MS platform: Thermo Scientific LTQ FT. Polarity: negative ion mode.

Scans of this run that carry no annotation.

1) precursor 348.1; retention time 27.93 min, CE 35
207.0:100 304.0:98 290.8:28 305.1:6 208.0:4

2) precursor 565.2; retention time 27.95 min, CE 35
339.2:100 327.0:67 356.7:66 518.6:25 340.2:16 327.8:12 517.5:8 496.5:8 504.9:8 357.5:7 521.3:7 495.4:7 519.7:6 328.4:5 345.1:5 520.4:4 497.4:4 546.0:4 322.8:4 480.8:4 310.2:4 366.0:3 501.3:3 341.0:3 232.9:3

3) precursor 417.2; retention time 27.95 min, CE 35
304.1:100 371.1:95 206.9:95 348.9:93 347.9:76 372.1:18 305.2:18 208.0:16 274.8:16 349.8:14 306.1:10 379.8:4 370.0:4

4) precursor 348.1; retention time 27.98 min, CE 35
304.0:100 207.0:99 290.9:26 208.0:6 305.0:5 278.8:3

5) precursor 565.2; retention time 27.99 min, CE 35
339.1:100 327.1:49 356.8:35 340.1:24 519.0:14 328.2:11 518.0:9 505.1:8 533.0:7 521.2:5 403.1:4 520.2:4 546.0:4 473.0:4 545.3:3 429.0:3 358.1:3 506.0:3

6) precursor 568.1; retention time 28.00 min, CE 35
347.8:100 304.1:24 207.0:15 340.2:15 520.9:11 328.2:8 327.2:7 339.3:7 521.9:6 519.7:6 357.6:5 500.5:4 218.9:4 522.7:4 510.6:3

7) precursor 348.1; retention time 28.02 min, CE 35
304.0:100 207.0:94 290.9:26 305.0:6 278.9:3

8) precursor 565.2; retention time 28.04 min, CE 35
339.0:100 327.1:56 356.8:27 518.8:18 328.1:12 340.1:11 519.7:10 521.1:6 356.0:5 473.1:4 496.6:4 535.2:4 498.0:4 505.1:4 503.0:3

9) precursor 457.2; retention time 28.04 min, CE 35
411.0:100 412.1:42 249.1:40 161.0:20 413.3:14 250.0:10 388.9:9 438.9:7 400.5:6 179.0:5 414.0:5 320.8:5 389.7:4 231.3:4 399.0:3 372.7:3 370.1:3

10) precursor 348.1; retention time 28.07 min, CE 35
304.0:100 207.0:95 290.8:28 305.0:7 208.0:4

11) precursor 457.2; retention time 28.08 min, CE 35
410.9:100 412.0:62 249.1:48 409.8:24 161.0:19 413.0:16 320.9:10 369.2:7 178.9:7 398.0:7 231.0:6 348.9:6 439.2:5 413.9:5 390.3:5 388.6:4 153.0:4 350.1:4 372.5:4 387.6:3 307.0:3

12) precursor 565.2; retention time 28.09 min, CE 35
339.1:100 356.6:47 327.1:35 340.1:18 518.9:18 518.0:14 328.2:11 521.2:10 427.9:8 495.9:7 496.7:6 504.1:6 546.7:6 476.2:6 357.6:5 519.8:5 505.0:5 405.3:4 486.3:4 292.1:3 474.5:3 487.0:3 461.8:3 294.9:3 542.0:3 383.1:3

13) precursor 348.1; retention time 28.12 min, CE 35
304.1:100 207.0:96 290.9:27 305.1:5 208.1:4

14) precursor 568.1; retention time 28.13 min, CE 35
347.9:100 521.0:46 304.0:23 207.1:22 522.1:20 340.1:9 523.2:7 500.8:6 520.3:6 357.7:4 349.0:4 341.2:4 218.9:3

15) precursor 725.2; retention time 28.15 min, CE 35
575.0:100 593.1:98 284.0:55 285.1:54 576.1:43 327.0:39 594.2:36 677.8:24 255.1:18 676.9:14 257.1:14 678.9:13 286.2:11 309.1:8 459.1:8 328.1:7 357.1:6 654.8:6 392.9:5 227.0:5 687.5:4 707.0:4 256.1:4 431.0:4 325.9:4 339.0:4 280.9:3 590.0:3

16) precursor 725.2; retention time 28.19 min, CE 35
575.1:100 593.1:100 285.1:45 284.0:42 594.2:34 576.2:28 254.9:25 327.0:25 677.8:16 677.0:11 285.9:10 257.0:9 308.9:7 393.1:7 256.0:6 459.2:6 281.0:6 654.9:4 283.0:4 328.1:4 326.2:4 356.9:3 679.9:3 369.2:3 339.1:3 589.7:3 678.6:3

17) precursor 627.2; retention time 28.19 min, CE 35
581.1:100 580.4:41 463.4:10 558.7:7 508.0:7 490.6:7 606.9:6 558.0:5 609.5:4

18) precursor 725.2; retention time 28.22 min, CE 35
575.0:100 593.1:95 283.9:52 285.0:39 594.2:31 254.9:24 576.0:22 327.1:21 677.9:11 309.1:11 257.1:7 678.7:7 227.0:6 285.9:6 339.0:6 676.8:5 283.0:5 577.2:4 579.2:4 256.1:4 357.1:4 431.0:4 325.8:4 459.2:4 281.2:4 328.0:3 595.1:3

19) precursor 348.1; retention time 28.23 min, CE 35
304.0:100 206.9:97 290.9:29 305.0:6 208.1:4

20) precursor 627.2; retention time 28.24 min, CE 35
580.9:100 558.7:10 579.4:5 524.9:4 445.3:4 581.9:4 567.6:3 490.6:3

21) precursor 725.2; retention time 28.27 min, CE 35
593.0:100 575.1:84 285.0:52 284.0:41 594.0:34 576.1:28 255.0:20 327.0:17 676.9:11 257.0:11 677.8:10 309.0:10 286.0:7 678.9:7 227.0:5 459.1:5 431.2:4 255.9:4 281.1:4 327.9:4 357.1:4 339.3:3 393.0:3

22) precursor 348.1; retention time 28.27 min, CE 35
207.0:100 304.0:97 290.8:28 305.1:6 208.1:5

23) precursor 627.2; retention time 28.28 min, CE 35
580.9:100 490.7:5 507.0:4 609.0:4

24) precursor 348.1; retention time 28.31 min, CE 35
304.1:100 207.0:96 290.8:28 305.1:4

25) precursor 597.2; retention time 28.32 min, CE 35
477.0:100 357.1:59 387.1:42 478.0:20 417.2:17 579.0:17 459.2:14 358.0:13 507.1:10 489.0:9 388.0:7 271.1:4 580.1:4 460.1:4 433.0:3 418.1:3

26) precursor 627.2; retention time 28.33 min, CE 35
580.8:100 609.2:5 579.1:5 559.9:4

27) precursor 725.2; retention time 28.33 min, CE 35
593.1:100 575.0:88 285.1:50 284.1:38 594.1:29 255.1:28 327.0:24 576.0:18 257.1:17 677.8:17 679.1:13 676.8:11 283.0:8 309.3:7 577.2:7 327.9:6 256.1:5 589.7:5 339.1:5 656.4:5 326.0:5 286.2:4 678.5:3 598.4:3 595.4:3

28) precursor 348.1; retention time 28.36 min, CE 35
207.0:100 304.0:95 290.9:29 305.1:5 208.1:4

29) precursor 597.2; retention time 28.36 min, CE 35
476.9:100 357.0:60 387.0:50 478.0:21 459.1:16 579.0:16 417.0:15 388.2:11 489.1:11 358.1:10 507.0:8 580.1:5 550.9:4 271.0:4 460.1:4

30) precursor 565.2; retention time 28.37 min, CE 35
339.0:100 327.1:50 356.8:36 340.1:18 518.8:15 328.1:9 357.9:7 517.9:4 356.2:4 504.9:3

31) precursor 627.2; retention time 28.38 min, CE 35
580.9:100 567.2:10 609.2:10 463.4:5 558.0:5 559.0:5 579.8:5 607.3:4 523.2:4 581.9:4 608.5:4 373.7:3

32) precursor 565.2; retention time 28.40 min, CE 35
339.1:100 327.1:52 356.8:37 340.2:17 328.2:14 518.6:11 357.7:7 356.2:6 505.1:4

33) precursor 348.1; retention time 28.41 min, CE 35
207.0:100 304.0:97 290.8:29 305.0:5 279.0:4

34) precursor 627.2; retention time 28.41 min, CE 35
581.0:100 558.6:11 609.3:11 579.8:9 567.3:8 582.0:8 608.4:7 593.8:5 490.7:4 462.9:4 607.3:4 445.2:3

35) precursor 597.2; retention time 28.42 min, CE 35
477.0:100 357.0:54 387.1:47 478.2:23 579.1:15 459.1:15 358.2:12 388.2:11 417.2:11 507.0:10 489.1:9 271.0:7 528.8:7 369.1:6 551.0:5 460.1:5 490.0:4 527.9:4 580.1:4 418.1:4 435.2:3

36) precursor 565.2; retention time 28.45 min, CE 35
339.1:100 327.1:60 356.7:38 340.1:16 518.6:15 328.0:9 357.8:6 356.1:4

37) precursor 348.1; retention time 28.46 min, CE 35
207.0:100 304.0:93 290.9:28 305.0:6 208.0:4

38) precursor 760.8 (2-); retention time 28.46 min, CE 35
737.6:100 714.9:44

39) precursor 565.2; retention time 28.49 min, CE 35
339.1:100 327.1:52 356.8:35 340.1:14 518.7:13 328.2:8 356.1:4 505.0:4 357.8:3

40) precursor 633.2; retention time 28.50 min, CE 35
586.7:100 587.4:85 585.6:84 610.7:71 588.4:60 322.9:39 301.0:37 433.1:35 616.0:34 410.9:30 567.9:27 275.0:27 385.1:26 545.2:26 614.4:25 496.2:22 615.2:21 491.0:20 454.5:20 566.8:20 594.9:19 571.8:18 222.1:17 564.8:17 376.9:16 603.9:15 411.9:15 480.8:15

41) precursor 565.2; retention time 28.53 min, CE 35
339.0:100 327.0:66 356.8:37 340.0:21 356.2:12 518.7:12 328.2:11 357.8:5 207.0:3

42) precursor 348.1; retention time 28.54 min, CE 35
304.0:100 207.0:94 290.9:24 305.1:5 208.0:4

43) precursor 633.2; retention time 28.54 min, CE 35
586.7:100 412.9:57 322.9:53 616.1:50 561.2:46 588.1:41 301.1:35 475.3:34 385.1:31 564.7:29 585.2:27 470.2:27 612.9:26 599.9:24 275.0:23 405.2:23 589.0:21 594.9:20 531.2:19 563.1:18 383.2:18 367.0:17 614.0:17 619.7:16 604.8:15 490.9:15 503.0:15 479.1:15

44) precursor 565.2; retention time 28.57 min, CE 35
339.1:100 327.0:60 356.7:37 340.0:13 518.6:11 328.2:10 206.9:3 357.7:3

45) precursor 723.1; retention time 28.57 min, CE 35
676.8:100 609.1:5

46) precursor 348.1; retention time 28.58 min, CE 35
304.0:100 207.0:99 290.8:29 305.1:6 208.1:4

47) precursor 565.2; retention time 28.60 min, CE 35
339.0:100 327.1:59 356.6:45 340.1:18 518.6:14 328.1:10 357.9:4

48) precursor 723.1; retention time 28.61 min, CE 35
676.7:100 609.1:7

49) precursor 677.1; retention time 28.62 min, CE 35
609.1:100 610.1:9

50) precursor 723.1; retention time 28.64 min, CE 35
676.7:100 609.0:7

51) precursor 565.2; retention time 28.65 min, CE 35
339.1:100 327.1:54 356.7:33 340.2:18 518.6:14 328.2:9 357.8:6 503.1:6 356.1:5
